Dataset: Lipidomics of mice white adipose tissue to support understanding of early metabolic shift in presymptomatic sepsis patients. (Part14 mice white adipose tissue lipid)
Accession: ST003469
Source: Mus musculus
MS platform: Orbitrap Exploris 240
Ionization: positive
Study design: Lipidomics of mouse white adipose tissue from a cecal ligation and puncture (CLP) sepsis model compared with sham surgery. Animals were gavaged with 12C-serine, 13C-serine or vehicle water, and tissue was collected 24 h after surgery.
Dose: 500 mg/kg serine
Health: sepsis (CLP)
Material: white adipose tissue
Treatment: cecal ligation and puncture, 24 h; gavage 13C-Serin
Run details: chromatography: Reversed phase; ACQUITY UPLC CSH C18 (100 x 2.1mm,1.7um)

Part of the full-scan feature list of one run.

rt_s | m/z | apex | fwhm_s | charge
44 | 867.372 | 1.2e7 | 3 | 1
44 | 219.095 | 1.1e7 | 3 | 1
45 | 415.211 | 1.1e9 | 4 | 1
45 | 488.301 | 4.2e8 | 4 | 1
45 | 432.238 | 3.3e8 | 4 | 1
45 | 846.442 | 6.7e7 | 3 | 1
45 | 281.138 | 2.9e7 | 4 | 1
45 | 299.121 | 2.7e7 | 4 | 1
45 | 202.078 | 2.7e7 | 4 | 1
45 | 458.254 | 1.9e7 | 4 | 1
45 | 295.118 | 1.7e7 | 4 | 1
45 | 397.201 | 1.6e7 | 4 | 1
45 | 437.193 | 1.5e7 | 6 | 1
45 | 502.316 | 7.9e6 | 4 | 1
46 | 250.119 | 6.9e7 | 3 | 1
46 | 664.323 | 8.2e6 | 3 | 1
46 | 208.072 | 7.0e6 | 3 | -
50 | 390.219 | 1.2e7 | 3 | 1
52 | 245.111 | 3.0e7 | 3 | 1
52 | 470.290 | 8.0e6 | 3 | 1
54 | 210.087 | 1.2e7 | 3 | 1
54 | 506.267 | 1.2e7 | 3 | 1
54 | 433.178 | 1.1e7 | 3 | 1
54 | 266.150 | 1.5e7 | 3 | 1
60 | 568.340 | 1.8e7 | 5 | 1
61 | 630.479 | 7.0e6 | 5 | 1
63 | 544.340 | 1.9e7 | 7 | 1
63 | 526.293 | 8.3e6 | 4 | 1
63 | 586.453 | 7.4e6 | 5 | 1
64 | 542.426 | 7.8e6 | 5 | 1
65 | 297.082 | 2.0e7 | 3 | -
65 | 223.064 | 1.5e7 | 3 | -
65 | 389.112 | 1.1e7 | 3 | 1
65 | 299.062 | 8.8e6 | 3 | -
65 | 371.101 | 6.8e6 | 3 | 1
65 | 498.400 | 7.9e6 | 5 | 1
67 | 454.374 | 7.3e6 | 5 | 1
68 | 520.340 | 2.5e7 | 4 | 1
74 | 282.279 | 4.0e7 | 4 | 1
74 | 300.290 | 2.5e7 | 4 | 1
78 | 330.337 | 2.6e7 | 3 | 1
80 | 522.355 | 3.9e7 | 4 | 1
80 | 400.342 | 2.1e7 | 4 | 1
81 | 496.340 | 1.1e8 | 4 | 1
81 | 302.305 | 3.8e7 | 3 | 1
84 | 426.358 | 1.2e7 | 4 | 1
85 | 529.399 | 2.2e7 | 4 | 1
86 | 463.131 | 7.8e7 | 4 | 1
86 | 371.101 | 4.2e7 | 4 | 1
86 | 297.082 | 3.7e7 | 4 | -
86 | 223.064 | 3.0e7 | 4 | -
86 | 445.120 | 2.9e7 | 4 | 1
86 | 508.188 | 2.6e7 | 4 | 1
86 | 480.157 | 1.6e7 | 4 | 1
86 | 299.062 | 1.5e7 | 4 | -
86 | 298.082 | 8.1e6 | 4 | -
86 | 604.363 | 3.1e7 | 4 | 1
86 | 531.274 | 1.6e7 | 4 | 1
86 | 548.301 | 6.9e6 | 4 | 1
110 | 358.368 | 3.2e7 | 4 | 1
112 | 428.373 | 1.9e7 | 5 | 1
115 | 524.371 | 3.3e7 | 5 | 1
121 | 554.176 | 2.2e8 | 5 | 1
121 | 371.101 | 1.9e8 | 5 | 1
121 | 537.149 | 5.2e7 | 5 | 1
121 | 582.207 | 3.9e7 | 5 | 1
121 | 519.139 | 1.8e7 | 5 | 1
121 | 355.070 | 1.4e7 | 5 | 1
121 | 223.064 | 8.3e6 | 5 | -
121 | 482.324 | 6.8e6 | 4 | 1
121 | 596.223 | 6.8e6 | 5 | 1
121 | 575.105 | 6.8e6 | 4 | 1
123 | 518.369 | 1.2e7 | 4 | 1
123 | 574.431 | 7.7e6 | 5 | 1
123 | 546.400 | 6.9e6 | 4 | 1
123 | 284.331 | 8.5e6 | 5 | 1
130 | 686.574 | 1.3e7 | 6 | 1
130 | 353.266 | 8.6e6 | 4 | 1
130 | 745.514 | 6.9e6 | 4 | 1
132 | 691.530 | 1.2e7 | 6 | 1
134 | 371.101 | 1.4e7 | 4 | 1
135 | 440.410 | 1.6e8 | 4 | 1
164 | 456.405 | 7.0e6 | 6 | 1
166 | 499.376 | 7.3e6 | 4 | 1
176 | 628.195 | 5.1e8 | 5 | 1
176 | 371.101 | 5.2e7 | 5 | 1
176 | 223.064 | 3.7e7 | 5 | -
176 | 611.168 | 2.4e7 | 5 | 1
176 | 445.120 | 1.5e7 | 5 | 1
176 | 593.158 | 1.3e7 | 5 | 1
176 | 355.070 | 7.4e6 | 5 | 1
176 | 656.226 | 4.3e7 | 5 | 1
177 | 202.078 | 9.7e6 | 4 | 1
182 | 515.329 | 6.9e6 | 4 | 1
189 | 381.298 | 2.3e7 | 3 | 1
189 | 742.637 | 1.3e7 | 5 | 1
189 | 747.592 | 1.1e7 | 6 | 1
194 | 445.120 | 2.2e7 | 3 | 1
194 | 522.204 | 1.7e7 | 3 | 1
195 | 630.172 | 7.8e6 | 3 | 1
196 | 554.176 | 9.9e6 | 4 | 1
196 | 519.139 | 6.9e6 | 3 | 1
197 | 468.441 | 1.2e8 | 4 | 1
197 | 379.321 | 1.0e7 | 6 | 1
200 | 371.316 | 8.6e7 | 3 | 1
200 | 393.298 | 1.9e7 | 3 | 1
200 | 259.190 | 1.3e7 | 3 | 1
200 | 444.405 | 1.1e7 | 4 | 1
200 | 416.373 | 8.6e6 | 4 | 1
207 | 723.588 | 1.2e7 | 4 | 1
207 | 362.298 | 1.0e7 | 4 | 2
210 | 207.174 | 9.5e6 | 4 | 1
212 | 379.321 | 1.0e7 | 4 | 1
213 | 211.206 | 8.5e6 | 4 | 1
215 | 538.145 | 2.5e7 | 4 | 1
215 | 521.118 | 2.1e7 | 4 | 1
216 | 489.391 | 8.5e6 | 4 | 1
216 | 449.399 | 7.8e6 | 4 | 1
218 | 723.588 | 7.1e6 | 4 | 1
220 | 484.436 | 7.0e6 | 5 | 1
222 | 532.391 | 1.1e8 | 4 | 1
222 | 459.302 | 4.2e7 | 4 | 1
222 | 476.329 | 4.0e7 | 4 | 1
222 | 504.360 | 2.1e7 | 4 | 1
222 | 518.376 | 1.3e7 | 3 | 1
222 | 481.284 | 7.0e6 | 4 | 1
224 | 540.426 | 5.7e7 | 4 | 1
224 | 685.187 | 7.9e6 | 4 | -
225 | 702.214 | 7.7e8 | 4 | 1
225 | 730.245 | 5.5e7 | 3 | 1
225 | 202.078 | 1.3e7 | 5 | 1
225 | 667.177 | 1.1e7 | 4 | 1
225 | 445.120 | 1.0e7 | 4 | 1
225 | 744.262 | 7.4e6 | 5 | 1
225 | 686.188 | 7.3e6 | 4 | 1
225 | 371.101 | 7.1e6 | 4 | 1
225 | 758.276 | 9.1e6 | 5 | 1
225 | 712.491 | 9.1e6 | 6 | 1
231 | 381.336 | 4.7e7 | 4 | 1
231 | 403.318 | 1.6e7 | 4 | 1
231 | 454.426 | 1.1e7 | 4 | 1
231 | 426.394 | 1.0e7 | 5 | 1
231 | 398.363 | 9.8e6 | 4 | 1
231 | 572.423 | 7.2e6 | 6 | 1
235 | 211.206 | 1.0e7 | 5 | 1
242 | 257.211 | 1.0e7 | 3 | 1
245 | 211.206 | 1.3e7 | 5 | 1
245 | 518.457 | 6.9e6 | 5 | 1
245 | 532.472 | 2.2e7 | 5 | 1
245 | 504.441 | 1.4e7 | 5 | 1
245 | 476.410 | 1.3e7 | 5 | 1
245 | 481.365 | 9.4e6 | 5 | 1
246 | 255.195 | 3.5e7 | 4 | 1
246 | 237.185 | 3.0e7 | 4 | 1
249 | 596.223 | 4.4e7 | 5 | 1
258 | 426.394 | 1.5e7 | 5 | 1
258 | 409.368 | 1.3e7 | 5 | 1
258 | 482.457 | 7.5e6 | 4 | 1
260 | 211.206 | 9.6e6 | 5 | 1
261 | 762.180 | 9.1e6 | 7 | 1
268 | 552.197 | 1.0e7 | 4 | 1
268 | 447.383 | 8.3e6 | 6 | 1
271 | 801.552 | 9.0e6 | 5 | 1
273 | 550.447 | 2.0e7 | 4 | 1
273 | 666.450 | 9.0e6 | 5 | 1
273 | 555.402 | 7.5e6 | 5 | 1
273 | 751.620 | 7.2e6 | 5 | 1
273 | 612.164 | 3.5e7 | 5 | 1
276 | 554.442 | 6.9e6 | 5 | 1
280 | 714.507 | 8.9e7 | 6 | 1
285 | 692.465 | 1.6e7 | 5 | 1
285 | 202.078 | 1.2e7 | 5 | 1
286 | 776.233 | 6.2e8 | 5 | 1
286 | 804.264 | 2.4e7 | 5 | 1
286 | 832.295 | 1.2e7 | 5 | 1
286 | 741.195 | 8.4e6 | 5 | 1
286 | 818.281 | 7.7e6 | 5 | 1
288 | 726.530 | 1.6e7 | 5 | 1
288 | 670.468 | 1.5e7 | 5 | 1
289 | 740.522 | 1.1e7 | 6 | 1
292 | 760.528 | 1.2e7 | 7 | 1
292 | 568.457 | 7.2e6 | 4 | 1
296 | 762.180 | 1.3e7 | 5 | 1
302 | 568.457 | 2.9e7 | 5 | 1
305 | 668.465 | 1.7e7 | 5 | 1
310 | 754.538 | 8.4e6 | 7 | 1
312 | 736.528 | 2.1e7 | 7 | 1
312 | 738.543 | 1.1e7 | 15 | 1
313 | 718.481 | 1.9e7 | 6 | 1
315 | 471.381 | 1.0e7 | 5 | 1
316 | 449.399 | 3.4e7 | 5 | 1
316 | 466.425 | 2.0e7 | 5 | 1
316 | 431.388 | 1.4e7 | 5 | 1
316 | 522.488 | 1.2e7 | 6 | 1
316 | 494.457 | 1.2e7 | 6 | 1
318 | 762.180 | 1.4e7 | 5 | 1
321 | 804.554 | 1.9e7 | 7 | 1
322 | 854.569 | 1.3e7 | 6 | 1
325 | 670.242 | 5.3e7 | 5 | 1
331 | 876.560 | 1.1e7 | 5 | 1
